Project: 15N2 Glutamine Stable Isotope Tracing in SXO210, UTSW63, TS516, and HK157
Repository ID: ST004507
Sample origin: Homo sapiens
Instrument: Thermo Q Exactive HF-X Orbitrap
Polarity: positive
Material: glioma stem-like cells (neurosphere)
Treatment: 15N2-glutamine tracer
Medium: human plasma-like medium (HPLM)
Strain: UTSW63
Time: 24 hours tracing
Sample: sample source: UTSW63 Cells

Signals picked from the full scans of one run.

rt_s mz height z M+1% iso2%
928 211.008 7.0e4 - - -
928 97.064 6.7e4 - - -
928 266.998 6.0e4 - - -
928 314.112 5.1e4 - - -
928 250.037 4.3e4 - - -
928 99.080 3.3e4 - - -
928 145.049 2.9e4 - - -
929 297.081 2.5e5 - - -
929 136.021 1.9e5 - - -
929 83.060 1.8e5 - - -
929 312.132 1.7e5 - - -
929 227.021 1.6e5 - - -
929 210.079 1.5e5 - - -
929 123.079 1.3e5 - - -
929 204.055 1.0e5 - - -
929 405.175 9.3e4 - - -
929 85.028 8.0e4 - - -
929 202.068 7.8e4 - - -
929 224.793 7.3e4 - - -
929 85.039 6.8e4 - - -
929 206.102 6.4e4 - - -
929 75.055 6.2e4 - - -
929 184.073 5.1e4 - - -
929 104.107 4.8e4 - - -
929 132.065 4.4e4 - - -
929 72.044 4.2e4 - - -
929 91.057 4.0e4 - - -
929 87.055 3.8e4 - - -
929 128.070 3.3e4 - - -
930 130.049 2.8e5 - - -
930 226.042 2.8e5 - - -
930 95.085 2.5e5 - - -
930 241.091 2.2e5 - - -
930 208.031 2.0e5 - - -
930 388.126 1.7e5 1 37 -
930 121.101 1.4e5 - - -
930 283.047 1.4e5 - - -
930 123.055 1.3e5 - - -
930 221.024 1.3e5 - - -
930 224.797 1.2e5 - - -
930 329.159 1.2e5 - - -
930 240.097 1.1e5 - - -
930 221.077 1.1e5 - - -
930 153.127 1.0e5 - - -
930 76.039 9.5e4 - - -
930 221.146 8.3e4 - - -
930 90.055 7.9e4 - - -
930 301.057 7.4e4 - - -
930 199.180 6.4e4 - - -
930 140.001 6.2e4 - - -
930 238.110 5.9e4 - - -
930 251.094 5.8e4 - - -
930 300.860 5.4e4 - - -
930 170.128 5.3e4 - - -
930 145.018 5.2e4 - - -
930 155.106 5.1e4 - - -
930 214.090 4.9e4 - - -
930 115.075 4.9e4 - - -
930 221.074 4.8e4 - - -
930 135.116 4.6e4 - - -
930 189.091 4.5e4 - - -
930 82.537 4.3e4 - - -
930 198.984 4.3e4 - - -
930 371.232 4.2e4 - - -
930 112.050 4.0e4 - - -
930 343.014 3.9e4 - - -
930 77.572 3.9e4 - - -
930 115.072 3.8e4 - - -
930 132.101 3.7e4 - - -
930 221.102 3.7e4 - - -
930 268.977 3.6e4 - - -
930 144.065 3.6e4 - - -
930 151.024 3.4e4 - - -
930 73.774 3.3e4 - - -
930 92.774 3.2e4 - - -
931 198.096 2.2e5 - - -
931 73.065 2.1e5 - - -
931 282.049 2.0e5 - - -
931 143.106 1.9e5 - - -
931 205.028 1.7e5 - - -
931 224.795 1.5e5 - - -
931 90.073 1.4e5 - - -
931 73.047 8.6e4 - - -
931 83.049 7.8e4 - - -
931 121.064 7.8e4 - - -
931 93.070 7.6e4 - - -
931 150.112 7.6e4 - - -
931 133.085 6.7e4 - - -
931 210.010 6.4e4 - - -
931 359.062 6.0e4 - - -
931 315.110 5.9e4 - - -
931 285.008 5.0e4 - - -
931 150.048 4.9e4 - - -
931 127.039 4.8e4 - - -
931 406.172 4.4e4 - - -
931 256.933 4.1e4 - - -
931 300.858 3.9e4 - - -
931 77.561 3.1e4 - - -
933 88.075 2.6e5 - - -
933 73.047 2.4e5 - - -
933 234.076 2.1e5 - - -
933 222.000 1.9e5 - - -
933 221.090 1.3e5 - - -
933 223.087 9.8e4 - - -
933 116.070 9.3e4 - - -
933 224.080 9.3e4 - - -
933 78.955 9.2e4 - - -
933 124.024 8.9e4 - - -
933 175.118 8.8e4 - - -
933 73.065 7.7e4 - - -
933 111.055 5.6e4 - - -
933 167.055 5.6e4 - - -
933 178.985 4.7e4 - - -
933 224.066 4.7e4 - - -
933 86.042 4.6e4 - - -
933 317.933 4.5e4 - - -
933 350.015 3.7e4 - - -
933 129.065 3.6e4 - - -
933 77.071 2.7e4 - - -
933 199.169 2.6e4 - - -
934 224.062 2.0e5 - - -
934 102.013 1.9e5 - - -
934 104.070 1.3e5 - - -
934 375.937 1.2e5 - - -
934 293.933 1.2e5 - - -
934 131.081 1.0e5 - - -
934 262.110 9.9e4 - - -
934 170.096 9.6e4 - - -
934 210.990 7.1e4 - - -
934 126.055 6.2e4 - - -
934 113.107 6.0e4 - - -
934 368.894 4.9e4 - - -
934 113.059 4.4e4 - - -
934 100.039 4.3e4 - - -
934 77.617 3.9e4 - - -
934 167.106 3.9e4 - - -
934 94.929 3.7e4 - - -
934 98.060 3.5e4 - - -
934 299.096 3.4e4 - - -
